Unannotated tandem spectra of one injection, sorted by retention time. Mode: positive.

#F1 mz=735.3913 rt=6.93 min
97.1011(2)
109.0985(1)
133.0895(1)
171.1056(1)
209.0839(2)
221.1129(1)
227.1263(1)
239.0939(1)
244.1316(1)
245.1374(1)
281.1685(1)
284.2594(2)
391.1358(1)
476.2855(1)
551.3160(1)
562.3717(1)
571.4178(2)
615.4482(9)
616.4495(7)
634.4600(4)
635.1813(1)
635.4639(3)
636.4661(1)
655.4930(6)
656.5126(3)
657.5048(2)
715.4288(2)
735.3951(100)

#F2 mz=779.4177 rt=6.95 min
155.1419(2)
177.1083(3)
191.1093(2)
227.1221(4)
243.1189(3)
259.1769(3)
266.1143(2)
283.2592(2)
289.1999(2)
311.2154(3)
311.2530(3)
368.9881(3)
447.3186(2)
457.2563(3)
498.1531(2)
544.2690(3)
561.9590(2)
659.4726(14)
660.4728(3)
678.4910(5)
679.0308(2)
679.4833(5)
693.9898(7)
699.5461(4)
700.5142(2)
776.5441(2)
777.4746(2)
779.4192(100)

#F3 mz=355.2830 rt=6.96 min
75.0259(2)
87.0254(1)
93.0337(2)
95.0158(2)
95.0500(2)
95.0895(2)
97.0461(2)
103.0608(2)
127.0955(2)
131.0482(2)
147.0804(4)
153.1038(2)
156.1378(1)
197.0958(2)
229.1922(2)
241.1484(2)
253.2919(2)
296.9314(2)
313.2928(4)
331.3018(26)
332.3026(10)
333.2979(4)
349.3135(4)
353.2252(2)
353.2850(2)
353.3011(2)
353.3247(1)
355.2799(100)

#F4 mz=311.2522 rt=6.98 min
149.1290(85)
165.0932(100)
237.2130(38)
238.1077(77)
254.0918(92)
281.2250(52)
289.2719(72)
293.2708(45)
294.2784(78)

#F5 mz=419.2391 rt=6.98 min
124.0939(13)
143.0866(13)
149.0226(15)
167.0922(9)
223.0566(5)
271.1147(12)
338.1584(10)
339.2854(100)
340.3026(17)
341.2914(8)
350.9763(12)
360.1913(9)
363.1944(8)
399.2851(9)
417.2688(9)

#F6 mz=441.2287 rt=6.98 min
95.0832(12)
151.0949(26)
175.1533(16)
177.1081(15)
189.1137(11)
207.1728(19)
221.0002(8)
227.1694(18)
238.0753(19)
250.1155(20)
251.1316(17)
259.1700(15)
267.1668(21)
278.7935(11)
279.0878(20)
317.2366(16)
317.3080(11)
353.2621(12)
361.2758(20)
384.1646(11)
399.3146(13)
400.8542(10)
400.9857(8)
422.2629(5)
423.3016(7)
439.2946(20)
439.3387(17)
441.2245(100)

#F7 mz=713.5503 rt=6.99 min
99.0793(12)
101.1010(12)
117.0950(12)
131.1107(16)
133.0860(11)
173.1517(100)
174.1594(11)
175.1357(20)
175.9295(10)
177.1110(11)
189.1631(14)
222.1443(13)
231.1970(35)
232.1945(35)
255.1406(12)
257.1365(13)
265.1581(10)
298.2430(14)
331.2916(10)
335.1052(10)
353.2058(11)
367.2712(10)
371.2373(17)
425.2616(10)
523.3130(14)
566.3343(13)
627.3530(13)
711.4528(11)

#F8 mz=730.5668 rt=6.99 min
177.1156(24)
178.1254(18)
188.1552(15)
191.0304(25)
191.1200(15)
205.1261(22)
231.1985(24)
247.1725(23)
253.1152(18)
255.2283(19)
291.1642(15)
300.2021(21)
349.0728(29)
365.2594(31)
411.1878(27)
415.2809(22)
418.3043(16)
441.2259(15)
467.3104(16)
550.4880(17)
572.3956(21)
587.3087(27)
615.4142(16)
677.4583(29)
695.4577(35)
713.4878(30)
727.5176(20)
730.5684(100)

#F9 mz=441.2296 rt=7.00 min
151.0930(17)
171.0814(21)
173.1287(12)
177.1608(13)
186.0826(12)
229.1888(16)
268.1242(14)
269.2238(16)
284.2413(15)
345.0186(11)
365.1922(11)
382.1958(7)
416.3001(10)
421.3757(18)
424.1017(5)
425.3433(10)
425.3914(13)
439.1518(12)
439.3653(17)
441.2269(100)

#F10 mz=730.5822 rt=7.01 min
115.1107(59)
117.0888(70)
141.0526(64)
173.1488(42)
190.1285(41)
193.1142(42)
197.0843(65)
217.1831(51)
227.1289(57)
242.1394(100)
251.1299(46)
253.1470(59)
311.3232(64)
329.1667(75)
361.2025(41)
368.2644(43)
404.3119(77)
411.1886(58)
411.2357(41)
415.1884(62)
453.3201(58)
492.3346(46)
517.3124(54)
525.3600(41)
534.9343(41)
536.3433(54)
596.4537(53)
695.4763(46)

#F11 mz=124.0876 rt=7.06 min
107.0595(5)
124.0862(100)

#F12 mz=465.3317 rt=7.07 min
101.0591(15)
133.0790(17)
205.1549(16)
215.1044(12)
223.0575(10)
244.1191(5)
273.2410(17)
290.2933(15)
307.2683(17)
376.2018(22)
383.3065(53)
405.3010(14)
422.3758(10)
429.3386(16)
453.3347(15)
463.2616(13)
463.2944(12)
465.3355(100)

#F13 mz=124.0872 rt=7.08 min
123.0515(3)
123.0890(4)
124.0383(10)
124.0872(100)

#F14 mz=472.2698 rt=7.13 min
91.0517(54)
92.0587(10)
98.1059(12)
111.1164(48)
112.1172(10)
129.1231(16)
177.1207(8)
185.1869(13)
189.1117(9)
195.1004(12)
199.1702(100)
200.1677(17)
219.1785(9)
220.1878(12)
241.0797(11)
241.1246(8)
251.0490(21)
285.2445(12)
307.2319(11)
353.2754(15)
363.1725(15)
367.1938(29)
377.2151(10)
414.1525(10)
419.2415(9)
433.1953(12)
454.3483(9)
455.3489(11)

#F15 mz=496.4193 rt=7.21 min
86.1005(8)
89.0560(6)
90.0620(7)
95.0495(6)
131.0718(7)
133.0838(26)
169.1183(8)
173.1247(7)
177.1103(37)
178.1182(6)
189.1094(5)
197.2231(6)
243.2360(6)
258.2303(6)
265.1094(6)
283.1726(22)
285.2746(29)
313.2834(7)
322.2574(6)
344.2499(6)
353.2733(7)
407.1458(6)
436.3834(6)
479.3909(100)
480.3905(30)
481.3939(14)
491.2560(5)
496.4120(51)

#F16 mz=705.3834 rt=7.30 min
188.9609(1)
195.1431(1)
201.1611(1)
203.1712(1)
233.0745(2)
237.0657(1)
240.0921(1)
249.1045(1)
257.0686(1)
283.1028(1)
309.2726(2)
353.1537(1)
353.2636(1)
405.2309(1)
470.9665(2)
482.3262(1)
493.2510(1)
579.9814(2)
585.4301(6)
586.4294(4)
601.4184(1)
606.4674(2)
625.4816(2)
626.4892(4)
702.4958(1)
703.4257(2)
703.4855(1)
705.3796(100)

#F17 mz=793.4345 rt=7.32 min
137.0992(3)
168.0323(4)
175.1348(3)
176.1281(4)
181.0828(3)
219.1339(4)
225.1401(3)
227.1373(3)
241.1557(3)
267.1926(4)
277.1848(3)
319.2586(3)
343.3290(3)
378.3029(3)
439.3243(3)
449.3073(4)
453.3198(3)
493.3115(3)
497.3632(3)
523.3101(3)
613.3689(3)
650.4333(3)
673.4832(7)
674.4867(3)
691.5043(6)
692.4875(8)
791.5349(3)
793.4272(100)

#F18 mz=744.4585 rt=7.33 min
103.0728(7)
117.0548(7)
118.0918(5)
169.0325(5)
169.1936(6)
183.1047(6)
223.1543(5)
244.2322(5)
253.1649(6)
273.0308(7)
283.0622(6)
359.1757(5)
361.2044(5)
419.2442(5)
433.1919(5)
469.2380(5)
543.0275(5)
557.3254(6)
647.4736(100)
648.4839(21)
649.4767(13)
650.3701(5)
650.4734(5)
663.4709(6)
708.4731(5)
711.4507(5)
724.0999(5)
742.5460(6)

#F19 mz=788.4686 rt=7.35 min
117.0843(9)
167.8232(7)
184.0727(14)
189.1709(13)
228.1280(11)
234.1840(10)
237.0681(7)
265.2126(11)
269.2773(8)
283.2818(7)
287.1706(12)
291.2339(9)
304.1321(8)
305.1556(12)
355.2229(11)
383.2917(9)
415.2232(8)
437.2284(14)
481.3529(7)
687.5438(7)
691.4973(100)
692.5029(42)
693.4885(16)
710.4561(7)
745.4329(7)
785.4111(7)
786.4193(8)
786.5963(12)

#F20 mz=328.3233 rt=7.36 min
117.0895(8)
175.1515(4)
207.1188(4)
217.1961(6)
237.2159(7)
263.2686(3)
268.2603(5)
277.1814(6)
304.2845(5)
310.3133(4)
311.2894(6)
326.2752(12)
328.3243(100)

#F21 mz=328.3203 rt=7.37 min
124.0843(15)
171.0998(23)
198.1250(17)
207.1266(23)
230.0134(12)
277.2080(13)
311.2967(33)
312.2947(11)
326.2970(25)
328.3171(100)

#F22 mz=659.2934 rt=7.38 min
117.0929(29)
133.0872(51)
140.0648(29)
219.1127(16)
221.1348(22)
227.1389(24)
239.1423(16)
263.2367(24)
266.1818(35)
305.1446(25)
317.1704(22)
337.0161(14)
338.2282(22)
349.2505(36)
395.1038(16)
399.2597(28)
407.2921(19)
425.3209(15)
430.3676(25)
439.3333(14)
452.3499(32)
472.3891(18)
497.3510(22)
614.3361(22)
656.4819(16)
657.4313(23)
657.5333(21)
659.2949(100)

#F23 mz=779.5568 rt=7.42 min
117.0918(8)
118.0957(12)
133.0941(14)
154.0783(10)
158.0696(9)
171.1069(12)
178.1208(10)
227.1251(12)
249.0660(8)
258.8141(10)
277.2180(11)
287.1440(8)
331.1758(12)
423.3084(8)
425.2972(9)
448.3059(9)
449.9572(13)
457.2808(10)
461.2882(14)
463.3476(10)
506.3676(10)
509.3453(9)
523.3641(8)
537.3309(9)
694.0049(18)
776.6235(16)
777.4314(12)
779.5505(100)

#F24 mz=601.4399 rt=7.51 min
89.0593(62)
97.1024(16)
111.1154(15)
117.0944(14)
131.0653(12)
133.0863(91)
177.1129(100)
219.1167(12)
221.1413(28)
265.1714(13)
269.2949(14)
283.1732(12)
313.3112(32)
333.1907(13)
342.1959(16)
344.2695(12)
375.2036(18)
377.2132(17)
377.2423(21)
388.2834(16)
457.3119(17)
582.4655(20)
592.9198(30)
595.4233(16)
595.8986(15)
598.4910(43)
599.4904(16)
601.4398(42)

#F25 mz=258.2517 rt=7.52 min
85.0984(43)
89.0595(28)
97.0953(45)
103.0734(100)
106.0671(31)
118.0929(13)
123.1208(23)
125.0841(31)
131.1083(24)
145.1161(12)
167.1516(63)
173.1625(31)
237.2139(31)

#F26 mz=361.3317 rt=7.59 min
85.0974(22)
89.0598(66)
95.0845(18)
109.0959(12)
133.0874(40)
151.0959(100)
152.0987(17)
161.1342(21)
251.0574(14)
342.3112(15)
348.2563(21)

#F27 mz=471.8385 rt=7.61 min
89.0591(89)
127.1430(29)
133.0843(100)
141.1691(26)
147.1166(28)
155.0946(31)
155.1737(29)
169.1917(27)
171.0982(31)
177.1145(92)
188.1016(29)
221.1366(81)
232.1259(48)
239.1454(43)
299.1572(26)
309.1895(49)
319.2196(26)
333.1825(29)
351.7122(29)
375.2985(26)
377.2293(58)
427.3426(34)
437.2317(39)
454.3583(26)
463.8548(59)
471.8433(36)

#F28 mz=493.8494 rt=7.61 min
85.0973(41)
89.0570(70)
127.1537(20)
133.0854(83)
135.1042(28)
166.0912(54)
177.1134(100)
187.0874(19)
221.1365(22)
222.1392(21)
237.1530(23)
276.1621(26)
278.2155(26)
311.1691(24)
342.1953(27)
344.2578(24)
357.3323(22)
358.3348(25)
373.2212(22)
392.1989(26)
419.2178(21)
421.2585(20)
435.2165(25)
481.2568(28)
482.2572(22)
485.3399(38)
485.8267(22)
486.3446(21)

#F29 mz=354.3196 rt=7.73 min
99.0625(7)
103.0439(5)
131.0919(7)
143.0915(6)
149.1025(5)
269.1433(4)
295.2727(5)
313.2912(26)
314.3082(6)
331.2542(4)
331.3050(100)
332.3036(18)
333.3024(10)
349.3148(11)
354.3189(89)

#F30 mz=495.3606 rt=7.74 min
89.0587(11)
104.0784(8)
116.1215(7)
121.0863(5)
133.0909(8)
145.1224(7)
172.1763(7)
173.1168(6)
173.1503(6)
219.1301(5)
223.0957(6)
231.2020(4)
253.1330(7)
300.8079(6)
304.3264(5)
309.2182(4)
311.2879(4)
391.3441(6)
435.3039(5)
437.1809(4)
439.3223(3)
477.4198(5)
492.3308(6)
493.2629(4)
493.3547(10)
495.3677(100)

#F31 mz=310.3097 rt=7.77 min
95.0868(5)
98.0680(7)
125.0931(9)
126.1372(7)
135.1190(7)
137.1341(8)
142.1248(5)
177.1583(8)
184.1683(5)
189.1128(4)
193.2042(7)
199.1831(5)
201.0411(5)
249.1916(4)
254.2494(4)
265.2473(7)
267.0900(6)
275.0878(9)
275.1247(9)
275.2689(10)
291.2637(4)
293.2887(9)
310.3131(100)

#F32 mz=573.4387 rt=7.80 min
107.0856(84)
113.0868(53)
133.0853(94)
169.1298(72)
207.0545(49)
249.1666(59)
265.1153(53)
315.1459(40)
414.8016(41)
425.3499(57)
453.3309(19)
455.3546(87)
483.2719(56)
515.3718(29)
535.2341(35)
537.4027(46)
555.4708(47)
570.4634(50)
570.5010(43)
570.7153(28)
571.3779(19)
571.5204(100)
571.7209(22)

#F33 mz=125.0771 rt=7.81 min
124.0318(3)
124.0869(100)
125.0319(4)
125.0866(24)

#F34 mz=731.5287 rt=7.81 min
89.0591(7)
117.0560(6)
118.0860(5)
133.0831(5)
167.1178(5)
169.0853(7)
175.1283(7)
203.0508(5)
217.1878(5)
234.1844(7)
235.1550(5)
235.1777(6)
251.1844(6)
290.2180(5)
319.1354(5)
367.2292(5)
379.3128(5)
429.3453(7)
437.2273(6)
450.3355(5)
465.3228(5)
586.3764(5)
621.4444(5)
670.9628(6)
693.4420(6)
729.4772(9)
729.5938(5)
731.5193(100)

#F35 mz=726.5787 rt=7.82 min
89.0596(14)
101.0934(31)
103.0814(12)
117.0937(16)
127.1464(16)
130.0891(18)
175.1317(12)
190.1274(13)
194.0137(12)
207.1083(13)
217.1888(20)
219.2138(16)
227.1303(12)
227.2297(12)
233.1706(12)
265.1388(19)
309.1205(12)
337.1271(15)
369.2288(14)
483.3483(12)
483.4164(13)
531.0307(11)
577.4600(15)
609.4189(11)
666.2538(12)
723.4754(32)
724.5099(21)
726.5743(100)

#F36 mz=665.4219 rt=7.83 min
134.1163(3)
168.0347(3)
171.0185(3)
175.1316(5)
185.1503(3)
205.1048(3)
209.0827(3)
211.0466(2)
213.1159(5)
222.1940(3)
243.1398(3)
251.1558(3)
265.1622(6)
295.1888(3)
321.1802(3)
349.2743(3)
394.3569(2)
409.1829(5)
412.3860(3)
477.3307(4)
491.3388(9)
505.3487(4)
620.3108(3)
643.5903(3)
662.4609(5)
663.3783(3)
663.4236(7)
665.4233(100)

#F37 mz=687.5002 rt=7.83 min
87.0435(6)
99.0794(11)
111.1181(9)
115.0716(8)
117.0917(8)
127.0741(6)
139.0735(6)
145.1095(7)
162.9070(6)
175.1357(12)
215.1644(7)
221.1364(5)
227.1332(6)
229.1118(6)
233.1743(9)
240.1635(6)
282.2864(7)
311.2202(8)
335.2172(6)
339.1957(5)
387.1873(5)
409.0529(5)
411.3701(6)
454.3389(7)
590.3879(7)
684.5469(5)
685.4203(5)
687.5063(100)

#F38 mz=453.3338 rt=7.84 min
87.0430(10)
99.1129(7)
103.0775(11)
109.0982(7)
133.0990(8)
135.1125(7)
151.9991(9)
159.0696(2)
191.1768(2)
225.8554(3)
251.1249(8)
261.2235(10)
267.2663(6)
315.1507(5)
380.1611(8)
410.3564(5)
413.2708(5)
436.3716(3)
437.3531(6)
453.3315(100)

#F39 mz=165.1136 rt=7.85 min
107.9728(57)
124.0848(52)
138.0544(52)
141.9845(51)
148.0832(43)
165.1102(100)

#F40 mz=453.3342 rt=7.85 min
95.0875(9)
139.1091(7)
153.0898(7)
155.0315(10)
169.0459(8)
193.0895(5)
198.0648(9)
237.0724(7)
257.2263(6)
265.1059(7)
288.1923(7)
325.1453(11)
339.2833(3)
351.2947(2)
373.1266(7)
417.2800(8)
420.2475(9)
451.2779(6)
451.3390(6)
453.3311(100)

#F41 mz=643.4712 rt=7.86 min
117.0929(17)
125.0949(15)
155.1133(13)
171.0153(12)
175.1016(18)
192.1471(12)
199.0907(15)
227.1273(11)
241.1380(20)
241.1976(16)
257.2485(12)
275.0018(13)
311.2260(14)
314.2535(12)
351.2040(13)
369.1935(17)
407.3127(14)
409.0471(15)
419.3235(12)
427.3654(17)
483.3642(18)
485.3559(17)
593.2828(15)
607.4698(13)
623.3965(14)
625.4360(27)
641.3970(23)
643.4662(100)

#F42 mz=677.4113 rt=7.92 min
115.0772(50)
117.0859(58)
140.0623(62)
190.1234(52)
213.1042(53)
215.0558(64)
231.1302(44)
246.1274(46)
291.1547(58)
291.2199(62)
309.1678(64)
311.2666(36)
380.3323(32)
384.2108(37)
393.3620(43)
401.2196(51)
402.2127(49)
409.3294(47)
423.1975(60)
461.3631(42)
466.3469(33)
491.3241(46)
503.3343(37)
505.3294(62)
517.3492(43)
639.4479(50)
645.4062(49)
675.4366(100)

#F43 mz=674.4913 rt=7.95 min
158.0890(14)
166.0889(15)
189.1118(30)
209.0763(14)
213.1105(91)
214.1224(16)
226.0764(21)
227.1250(89)
276.0008(15)
279.2001(16)
383.2062(100)
401.2183(23)
401.2799(14)
402.2220(23)
403.1661(14)
419.2511(19)
469.3562(14)
470.3549(19)
483.3667(23)
505.3481(23)
506.3588(14)
639.4542(36)
640.4548(38)
657.4601(14)
657.4988(22)
657.5817(18)
672.4792(23)
674.4821(27)

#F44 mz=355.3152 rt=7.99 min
77.0027(4)
85.0443(4)
87.0272(5)
97.1029(6)
101.0584(5)
111.0620(4)
112.0590(6)
113.0767(6)
131.0876(5)
137.1341(6)
145.0981(4)
147.0862(18)
149.0986(4)
221.1927(5)
254.2823(4)
269.1593(6)
285.2603(4)
296.2913(4)
313.2924(24)
314.2901(7)
331.3055(100)
332.3042(45)
333.2999(25)
349.3149(20)
350.3196(8)
353.1601(5)

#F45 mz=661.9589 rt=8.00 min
89.0586(23)
122.0717(8)
133.0847(56)
177.1128(38)
178.1150(9)
221.1397(22)
235.1837(9)
239.1495(18)
265.1618(11)
283.1673(16)
320.1844(13)
333.1932(14)
375.2032(9)
385.3697(19)
421.2388(11)
427.3057(10)
441.3190(11)
463.2483(10)
469.3435(8)
485.3411(19)
499.3509(13)
653.4474(17)
653.9424(28)
657.3823(8)
659.4709(100)
659.9805(23)
661.9583(71)

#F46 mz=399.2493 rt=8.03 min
127.0755(5)
157.1216(4)
171.0135(1)
184.0746(3)
205.1941(4)
212.2466(5)
259.0943(3)
268.1592(5)
296.2878(3)
297.2960(2)
301.2601(1)
309.2594(3)
329.1646(2)
333.9446(3)
341.2692(2)
383.3273(3)
397.1100(3)
397.1993(5)
399.2498(100)

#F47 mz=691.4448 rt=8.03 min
97.1027(3)
118.0824(3)
197.0842(2)
209.0829(17)
211.0927(3)
217.1955(2)
225.1210(2)
227.1259(14)
227.2358(2)
239.2384(2)
254.1837(3)
286.1285(2)
295.1040(2)
397.2227(4)
415.2367(2)
435.1983(7)
437.2321(2)
483.3693(4)
503.3486(4)
505.3503(14)
506.3652(2)
507.3638(3)
654.4759(4)
676.4055(2)
688.4832(4)
689.4753(6)
689.5256(3)
691.4435(100)

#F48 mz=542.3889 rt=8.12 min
81.0298(11)
115.1119(100)
117.0925(58)
159.1375(14)
173.1530(100)
174.1555(17)
175.1351(25)
175.1676(15)
177.1152(9)
185.1334(10)
231.1966(57)
232.1934(11)
233.1728(29)
234.1750(10)
241.1976(10)
289.2445(17)
291.2114(9)
307.2484(12)
309.2317(11)
311.2302(10)
348.2887(12)
369.2501(11)
371.2400(14)
429.2885(22)
463.3555(12)
485.3397(14)
487.3195(15)
503.3574(11)

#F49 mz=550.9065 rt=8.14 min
81.0322(12)
101.0930(14)
103.0750(12)
115.0804(11)
115.1115(36)
116.1165(7)
117.0905(28)
117.9612(8)
159.1403(10)
173.1518(100)
175.1314(10)
181.0960(7)
231.1945(31)
233.1716(18)
243.1721(12)
272.2142(10)
289.2164(7)
311.2135(7)
348.1861(8)
366.2972(7)
385.3566(7)
391.2217(10)
429.2849(11)
433.2945(7)
447.2847(7)
487.3299(13)
542.8804(10)
549.3749(24)

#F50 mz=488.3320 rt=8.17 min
98.1042(16)
134.0874(36)
151.1103(30)
180.0925(38)
189.0854(20)
191.0959(24)
211.1284(24)
217.0965(34)
217.1221(24)
233.1187(100)
347.8798(12)
423.3159(28)
427.2882(25)
453.3496(24)
455.3228(22)
469.3600(24)
485.8597(38)
486.3569(29)
488.3335(45)

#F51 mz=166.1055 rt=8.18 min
120.0848(23)
124.0867(100)
125.0910(38)

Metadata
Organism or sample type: Homo sapiens
Acquired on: maXis
Preparation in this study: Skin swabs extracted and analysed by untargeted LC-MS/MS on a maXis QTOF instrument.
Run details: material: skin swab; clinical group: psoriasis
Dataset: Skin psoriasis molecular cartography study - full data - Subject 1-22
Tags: Skin, Psoriasis
MassIVE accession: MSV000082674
